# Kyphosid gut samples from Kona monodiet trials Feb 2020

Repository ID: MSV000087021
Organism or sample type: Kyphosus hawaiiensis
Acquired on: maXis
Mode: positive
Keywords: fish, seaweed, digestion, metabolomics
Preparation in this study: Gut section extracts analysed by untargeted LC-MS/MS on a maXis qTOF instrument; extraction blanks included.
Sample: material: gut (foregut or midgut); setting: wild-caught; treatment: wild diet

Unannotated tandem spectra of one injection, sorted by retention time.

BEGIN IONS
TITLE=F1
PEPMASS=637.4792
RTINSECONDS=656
158.9581 48
162.9032 16
226.9479 122
252.2649 19
264.2658 245
265.2688 41
282.2777 52
634.4099 17
634.4776 16
635.1533 27
635.4647 20
637.4807 999
END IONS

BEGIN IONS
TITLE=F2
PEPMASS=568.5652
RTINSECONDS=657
90.9667 192
123.0357 54
156.9573 57
158.9590 448
226.9480 999
227.9498 63
251.1223 54
282.2772 603
283.2808 127
300.2874 605
301.2907 109
312.3238 192
313.3257 56
466.2375 74
497.2612 116
498.2619 93
566.5686 94
END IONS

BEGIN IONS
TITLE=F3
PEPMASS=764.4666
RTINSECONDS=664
90.9666 330
158.9591 917
216.9221 64
218.9173 72
226.9478 999
497.2593 54
560.5025 148
561.5148 87
598.5175 128
626.4681 82
761.5618 56
END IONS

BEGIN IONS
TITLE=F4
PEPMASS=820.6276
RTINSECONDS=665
158.9602 9
216.9188 20
226.9458 11
284.9038 6
295.1532 9
560.5042 8
561.5165 6
818.6166 22
820.6282 999
END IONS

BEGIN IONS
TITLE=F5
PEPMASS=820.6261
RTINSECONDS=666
158.9623 8
216.9191 28
226.9473 15
561.4954 7
598.5229 7
818.6185 22
820.6273 999
END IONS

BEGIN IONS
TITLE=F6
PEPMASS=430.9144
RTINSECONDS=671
90.9675 600
158.9588 999
226.9485 307
END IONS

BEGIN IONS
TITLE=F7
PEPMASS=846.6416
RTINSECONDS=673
158.9601 11
200.9488 32
226.9468 31
336.9251 17
404.9135 10
846.6448 999
END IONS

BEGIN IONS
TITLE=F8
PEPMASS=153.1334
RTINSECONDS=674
96.0721 106
98.0748 51
111.0858 43
125.0986 69
153.1335 999
END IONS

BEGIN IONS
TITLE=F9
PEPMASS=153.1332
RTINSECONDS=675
96.0724 107
98.0776 56
111.0838 54
125.1002 120
153.1334 999
END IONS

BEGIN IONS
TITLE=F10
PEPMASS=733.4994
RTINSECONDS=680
90.9677 86
158.9592 114
226.9486 659
227.9522 25
294.9366 35
362.9253 134
430.9016 30
497.2683 47
606.5424 37
663.4920 31
664.5060 20
665.5111 999
666.5132 626
667.5184 105
668.5804 30
731.6214 22
END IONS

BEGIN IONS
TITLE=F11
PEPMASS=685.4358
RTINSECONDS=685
685.4360 999
END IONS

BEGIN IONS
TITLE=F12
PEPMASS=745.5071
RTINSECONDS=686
83.0507 999
158.9603 21
200.9483 101
226.9478 47
232.9054 23
336.9273 47
574.5178 23
606.5450 111
607.5495 73
608.5562 28
677.5140 47
678.5123 21
685.4371 44
686.4375 26
END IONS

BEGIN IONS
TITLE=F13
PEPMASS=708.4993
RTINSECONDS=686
158.9594 21
200.9504 112
226.9472 30
313.2742 23
336.9243 38
383.2549 20
439.2042 60
495.2640 400
496.2676 131
497.2656 34
551.3283 373
552.3350 194
574.5135 163
575.5244 53
607.3897 345
608.3926 209
609.4008 43
638.5513 22
639.4957 999
640.4986 393
641.4994 127
642.5040 26
663.4553 265
664.4554 131
665.4582 42
END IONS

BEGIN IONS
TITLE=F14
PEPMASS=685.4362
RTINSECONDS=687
685.4355 999
END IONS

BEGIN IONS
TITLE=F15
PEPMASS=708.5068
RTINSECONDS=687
200.9497 184
226.9483 109
336.9249 55
439.2067 126
440.2091 72
495.2645 783
496.2698 264
497.2766 40
551.3298 947
552.3341 355
553.3346 49
574.5172 215
575.5247 100
607.3900 999
608.3959 407
609.3935 91
639.4974 665
640.4977 330
641.5032 50
663.4501 744
664.4559 386
665.4549 53
706.4507 39
708.4995 47
END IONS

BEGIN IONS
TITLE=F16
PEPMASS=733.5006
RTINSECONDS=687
90.9684 51
158.9605 51
226.9482 319
362.9253 55
409.2729 36
495.2669 21
497.2618 28
607.3925 20
663.4933 34
665.5115 999
666.5140 491
667.5182 131
689.4545 35
END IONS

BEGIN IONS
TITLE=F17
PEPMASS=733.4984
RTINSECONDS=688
158.9596 56
226.9483 340
362.9232 42
664.5659 26
665.5125 999
666.5146 430
667.5167 102
668.5182 23
689.4464 55
END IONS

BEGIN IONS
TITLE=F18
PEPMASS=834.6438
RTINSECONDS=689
158.9588 35
200.9476 8
226.9482 177
227.9563 7
294.9417 20
362.9239 48
430.9128 55
484.3378 11
497.2613 28
498.9019 15
566.8850 12
633.2316 11
665.5114 34
666.5060 18
832.6380 27
834.6440 999
END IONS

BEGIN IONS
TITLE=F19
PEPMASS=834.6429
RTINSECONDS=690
158.9589 9
226.9496 85
294.9422 8
362.9260 50
430.9139 14
497.2607 16
665.5106 46
666.5177 20
832.6458 6
834.6428 999
END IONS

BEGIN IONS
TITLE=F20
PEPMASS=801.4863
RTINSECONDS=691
158.9585 57
226.9482 151
362.9246 41
665.5121 999
666.5162 463
667.5196 91
668.5232 32
END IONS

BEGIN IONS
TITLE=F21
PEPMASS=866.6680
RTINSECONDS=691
90.9677 38
158.9591 106
226.9485 130
362.9298 13
430.9167 10
593.2848 13
665.5187 15
666.5186 12
796.6295 9
797.6385 8
863.6834 14
864.6638 9
866.6705 999
END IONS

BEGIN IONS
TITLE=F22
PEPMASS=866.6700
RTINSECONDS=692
90.9673 7
158.9586 50
226.9489 71
294.9423 8
362.9254 17
430.9119 12
665.5179 9
796.6257 8
863.6721 8
864.6448 8
866.6689 999
END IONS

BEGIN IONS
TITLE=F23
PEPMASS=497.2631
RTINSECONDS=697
90.9676 446
124.9314 39
156.9576 125
158.9587 999
181.0768 47
195.0921 38
223.0890 46
226.9491 723
237.1078 40
465.2328 223
466.2324 71
494.5636 147
497.2622 481
END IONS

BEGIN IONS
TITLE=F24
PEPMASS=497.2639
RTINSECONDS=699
90.9669 557
123.0329 40
124.9315 41
156.9591 230
158.9584 999
195.0938 41
212.9842 45
226.9488 597
235.1254 41
237.1050 66
279.1181 36
465.2337 247
466.2386 122
494.5598 144
495.5731 54
497.2609 459
END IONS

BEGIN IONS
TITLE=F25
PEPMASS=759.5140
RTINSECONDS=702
90.9670 28
216.9213 34
226.9483 61
691.5272 999
692.5308 445
693.5372 135
END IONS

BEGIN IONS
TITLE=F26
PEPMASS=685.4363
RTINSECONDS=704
158.9577 47
226.9494 78
615.4971 45
616.5071 45
620.5680 34
621.5566 24
682.5667 55
683.4721 31
683.5604 467
685.4352 999
END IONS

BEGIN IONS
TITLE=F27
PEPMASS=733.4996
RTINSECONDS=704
90.9677 171
158.9591 355
226.9493 999
294.9377 121
324.8962 45
341.3090 47
362.9257 164
430.9120 76
497.2656 78
665.5120 751
666.5192 436
667.5184 183
668.5181 56
END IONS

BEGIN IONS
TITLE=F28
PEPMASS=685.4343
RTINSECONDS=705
90.9671 35
123.0331 31
158.9601 41
226.9468 32
300.2875 31
615.4940 42
620.5569 75
682.5388 29
683.3657 27
683.5570 444
683.6380 61
685.4370 999
END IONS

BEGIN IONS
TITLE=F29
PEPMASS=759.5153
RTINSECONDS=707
90.9671 45
158.9597 51
216.9218 49
226.9492 152
341.3072 56
351.2316 27
352.8979 40
420.8784 31
620.5558 39
691.5279 999
692.5312 531
693.5362 141
END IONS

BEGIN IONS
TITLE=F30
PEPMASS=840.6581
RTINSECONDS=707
90.9682 20
158.9598 75
200.9490 16
226.9495 582
227.9527 33
264.2667 29
282.2816 22
294.9365 57
362.9259 302
430.9134 171
431.9149 16
497.2575 32
498.8995 64
566.8874 14
646.6080 15
664.6269 48
665.6204 18
682.6331 36
702.6389 12
705.6113 12
836.6309 14
837.4811 12
837.6466 17
840.6540 999
END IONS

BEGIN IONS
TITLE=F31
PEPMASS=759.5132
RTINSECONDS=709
158.9593 40
216.9169 53
226.9474 116
351.2273 34
362.9264 23
430.9121 25
691.5259 999
692.5326 432
693.5381 147
694.5390 27
END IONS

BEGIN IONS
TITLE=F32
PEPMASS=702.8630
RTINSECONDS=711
90.9673 68
158.9598 239
226.9485 999
227.9519 63
294.9405 53
362.9255 164
430.9140 53
497.2611 104
END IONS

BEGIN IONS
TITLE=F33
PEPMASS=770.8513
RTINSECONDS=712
90.9679 39
158.9594 160
226.9485 999
227.9531 21
294.9366 66
362.9269 227
430.9121 113
497.2627 113
498.2636 38
498.8997 24
702.6066 50
703.6352 29
END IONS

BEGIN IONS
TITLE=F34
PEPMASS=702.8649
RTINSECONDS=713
90.9684 73
158.9592 260
226.9492 999
227.9523 20
294.9375 58
362.9237 122
430.9138 41
497.2607 137
498.2658 25
END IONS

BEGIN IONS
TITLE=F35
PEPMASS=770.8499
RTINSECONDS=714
90.9670 58
158.9586 198
226.9491 999
227.9524 30
294.9367 45
362.9263 266
430.9126 125
497.2616 117
498.2594 26
702.6068 45
702.6387 45
END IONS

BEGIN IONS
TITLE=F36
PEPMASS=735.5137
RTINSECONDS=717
90.9677 23
158.9597 20
226.9481 137
667.5269 999
668.5292 468
669.5317 96
END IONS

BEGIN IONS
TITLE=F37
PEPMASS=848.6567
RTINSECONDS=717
90.9662 5
226.9474 13
282.2781 8
846.6625 7
848.6572 999
END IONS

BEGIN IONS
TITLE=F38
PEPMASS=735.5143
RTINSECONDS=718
90.9685 32
158.9594 21
226.9485 72
667.5265 999
668.5301 445
669.5342 121
670.6089 32
END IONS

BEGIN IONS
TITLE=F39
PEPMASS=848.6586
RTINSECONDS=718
158.9610 7
226.9488 7
665.6282 5
848.6584 999
END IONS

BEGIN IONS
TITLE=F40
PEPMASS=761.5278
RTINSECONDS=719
158.9583 20
226.9489 39
691.5252 27
693.5411 999
694.5472 546
695.5485 115
696.5404 24
END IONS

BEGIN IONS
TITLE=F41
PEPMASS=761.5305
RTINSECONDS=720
90.9683 24
226.9488 29
693.5419 999
694.5475 503
695.5466 166
696.5554 24
END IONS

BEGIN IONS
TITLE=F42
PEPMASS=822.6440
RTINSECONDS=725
158.9617 21
226.9517 31
252.2659 44
264.2668 269
265.2693 31
282.2790 34
616.5949 17
628.6024 76
629.6107 34
630.6074 30
646.6078 43
822.6446 999
END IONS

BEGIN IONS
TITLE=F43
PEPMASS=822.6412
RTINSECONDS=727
158.9598 22
226.9485 31
252.2647 25
264.2672 109
265.2692 17
282.2759 20
616.6028 20
628.6036 49
629.5959 15
630.6082 11
646.6108 45
647.6213 13
808.6760 15
822.6450 999
END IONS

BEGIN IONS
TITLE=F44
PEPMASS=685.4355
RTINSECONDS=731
367.1760 73
617.5048 99
618.5150 65
683.5605 406
683.6356 62
685.4371 999
END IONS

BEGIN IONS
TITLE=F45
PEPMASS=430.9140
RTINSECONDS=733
90.9675 989
158.9584 999
159.9627 46
165.0855 46
197.0745 42
226.9494 495
428.3090 55
END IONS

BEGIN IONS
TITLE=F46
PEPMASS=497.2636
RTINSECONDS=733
90.9679 550
132.9826 40
156.9578 206
158.9593 999
181.0819 45
226.9487 662
465.2321 219
466.2346 75
494.5623 56
495.2627 40
495.2985 42
497.2601 457
END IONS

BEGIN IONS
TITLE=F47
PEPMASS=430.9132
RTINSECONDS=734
90.9676 598
158.9589 999
160.9651 31
226.9488 445
227.9522 44
295.1479 32
361.1057 35
END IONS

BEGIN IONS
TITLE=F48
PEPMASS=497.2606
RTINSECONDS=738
90.9674 410
124.9291 24
156.9583 110
158.9585 999
226.9485 670
465.2317 139
466.2337 65
494.2364 24
495.5718 31
497.2616 344
END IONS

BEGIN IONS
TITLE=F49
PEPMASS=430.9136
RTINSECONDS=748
90.9675 690
158.9590 999
159.9622 25
226.9483 433
END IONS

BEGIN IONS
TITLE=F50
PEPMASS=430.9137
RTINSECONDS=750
90.9675 860
158.9587 999
159.9621 30
226.9488 453
END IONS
